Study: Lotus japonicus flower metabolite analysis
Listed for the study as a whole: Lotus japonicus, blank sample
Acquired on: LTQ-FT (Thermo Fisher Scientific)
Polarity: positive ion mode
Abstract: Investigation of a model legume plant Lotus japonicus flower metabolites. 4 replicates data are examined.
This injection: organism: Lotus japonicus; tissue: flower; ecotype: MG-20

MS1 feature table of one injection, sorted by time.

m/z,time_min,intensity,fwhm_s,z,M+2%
295.114,12.27,2.3e5,11,1,-
317.096,12.28,9.2e4,19,-,-
480.114,12.28,5.1e4,11,1,-
279.155,12.31,3.6e5,9,1,-
496.124,12.56,2.7e4,13,1,-
284.134,12.63,3.0e4,10,1,-
344.155,12.68,2.2e4,9,1,-
483.066,12.73,3.0e4,26,1,-
205.079,12.85,3.5e4,3,-,-
207.160,12.86,2.6e4,3,-,-
207.157,13.02,3.1e4,3,-,-
207.161,13.29,3.2e4,3,-,-
314.090,13.45,7.5e4,3,-,-
627.150,13.45,4.7e4,3,-,-
627.174,13.48,6.5e4,4,-,-
434.203,13.50,4.7e4,7,1,-
270.155,13.50,4.5e4,10,1,-
627.161,13.54,3.1e4,3,-,-
664.231,13.68,3.4e4,18,1,-
207.160,13.83,2.8e4,3,-,-
207.161,13.94,3.7e4,3,-,-
671.201,13.97,2.0e4,6,-,-
666.246,13.99,5.2e4,16,1,7
268.100,14.04,4.6e5,3,-,-
249.207,14.05,5.9e4,4,-,-
207.157,14.08,3.3e4,3,-,-
268.104,14.10,2.9e5,8,-,-
916.318,14.10,4.2e4,7,1,-
207.157,14.14,2.5e4,3,-,-
269.107,14.15,7.2e4,7,-,-
207.159,14.18,3.4e4,3,-,-
270.155,14.48,7.8e4,8,1,-
321.601,14.75,2.1e4,10,-,-
321.099,14.76,3.0e5,3,-,-
401.240,14.76,3.2e4,4,-,-
641.192,14.77,9.0e4,10,1,7
294.264,14.80,4.4e4,160,-,-
642.175,14.81,4.4e4,3,-,-
459.658,14.82,2.8e4,7,2,-
295.150,14.87,6.5e4,9,1,-
